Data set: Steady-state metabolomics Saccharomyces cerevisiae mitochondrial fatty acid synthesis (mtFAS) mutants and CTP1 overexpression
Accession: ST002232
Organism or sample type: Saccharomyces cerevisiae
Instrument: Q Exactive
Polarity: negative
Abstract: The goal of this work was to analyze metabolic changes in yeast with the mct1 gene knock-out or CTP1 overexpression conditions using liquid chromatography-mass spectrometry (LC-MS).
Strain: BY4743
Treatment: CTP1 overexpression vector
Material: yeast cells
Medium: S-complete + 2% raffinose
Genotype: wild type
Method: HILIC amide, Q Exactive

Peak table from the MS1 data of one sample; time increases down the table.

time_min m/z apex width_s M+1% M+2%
9.58 277.997 1.8e6 39 - -
9.60 99.009 3.0e6 5 - -
9.65 106.041 3.4e6 2 - -
9.68 170.046 2.4e6 12 - -
9.69 115.921 3.0e6 6 - -
9.71 128.036 5.2e6 19 - -
9.72 144.067 1.4e6 13 - -
9.73 89.044 2.9e6 3 - -
9.74 116.036 2.1e6 17 - -
9.74 145.099 1.9e6 16 - -
9.76 311.038 5.1e6 25 - -
9.76 89.044 3.1e6 3 - -
9.77 187.115 2.9e6 10 - -
9.77 199.070 1.4e6 12 - -
9.77 272.086 1.5e6 19 - -
9.78 486.209 1.4e6 11 29 -
9.78 131.047 1.3e6 17 - -
9.79 136.892 3.2e6 33 - -
9.80 106.041 3.1e6 3 - -
9.81 178.051 5.8e6 13 - -
9.82 89.044 3.0e6 7 - -
9.82 298.093 1.5e6 14 16 -
9.82 334.070 5.4e6 18 - -
9.82 336.067 1.8e6 16 17 -
9.86 361.089 4.7e6 19 - -
9.92 417.152 4.0e6 11 20 -
9.92 118.055 2.6e6 5 - -
9.93 307.123 1.9e6 26 - -
9.93 88.043 3.1e6 5 - -
9.96 241.094 1.7e6 32 - -
9.99 118.047 1.7e6 5 - -
10.00 118.047 2.1e6 7 - -
10.00 132.868 1.9e6 25 - -
10.00 129.020 9.0e6 16 7 -
10.02 106.041 3.9e6 2 - -
10.03 74.027 3.8e6 1 3 -
10.04 245.095 2.4e6 14 - -
10.05 195.051 7.1e6 21 - -
10.05 414.082 3.4e6 13 - -
10.06 275.065 4.0e6 20 10 12
10.06 100.934 2.6e6 25 - -
10.06 293.029 8.1e6 16 - -
10.06 758.047 1.6e6 69 - -
10.06 412.087 8.9e6 13 - -
10.07 119.055 7.9e6 19 - -
10.08 275.089 4.2e6 13 - -
10.09 295.024 3.3e6 15 - -
10.10 118.048 2.6e6 2 - -
10.10 543.205 2.0e6 13 27 -
10.10 459.139 1.9e6 20 - -
10.10 245.114 1.7e6 14 - -
10.10 542.221 1.4e6 15 - -
10.10 174.041 1.4e6 14 - -
10.10 487.142 3.6e6 14 - -
10.10 460.123 1.4e6 14 - -
10.11 486.158 4.7e6 20 23 -
10.12 118.048 2.1e6 3 - -
10.12 155.976 2.0e6 22 - -
10.14 203.029 3.8e6 23 - -
10.14 117.020 4.6e6 30 - -
10.16 118.048 1.6e6 2 - -
10.17 72.011 1.8e6 3 - -
10.17 88.041 8.3e6 2 - -
10.18 106.041 5.1e6 1 5 -
10.24 386.094 1.6e6 40 - -
10.26 146.966 2.0e6 37 - -
10.29 106.041 5.2e6 1 6 -
10.32 118.054 1.8e6 17 11 -
10.35 106.041 4.5e6 1 - -
10.38 130.051 2.6e6 17 - -
10.41 74.027 2.6e6 2 - -
10.41 261.073 4.5e6 30 - -
10.42 106.041 3.5e6 2 - -
10.43 74.027 3.2e6 1 - -
10.45 242.080 7.6e6 15 - -
10.45 194.906 4.4e6 24 - -
10.45 118.055 1.5e6 8 - -
10.50 106.041 2.4e6 2 - -
10.50 127.052 1.8e6 16 7 -
10.53 258.182 5.3e6 17 - -
10.54 74.027 4.9e6 2 2 4
10.55 179.056 1.6e6 27 8 -
10.56 74.027 4.7e6 1 - -
10.57 106.041 2.3e6 2 7 -
10.59 506.155 6.5e6 10 20 3
10.60 134.895 9.5e6 24 1 -
10.60 379.082 5.1e6 6 - -
10.61 378.089 2.2e6 6 - -
10.61 460.167 2.9e6 8 - -
10.64 106.041 3.8e6 2 - -
10.64 584.196 1.6e6 10 - -
10.65 416.141 1.6e6 8 - -
10.67 89.025 1.9e6 10 - -
10.67 784.150 1.4e6 11 - -
10.68 133.018 6.1e6 8 5 -
10.68 178.885 1.7e6 8 - -
10.69 342.112 4.9e6 14 - -
10.70 224.926 1.5e6 9 - -
10.70 174.041 5.9e6 11 - -
10.70 115.921 4.2e6 2 - -
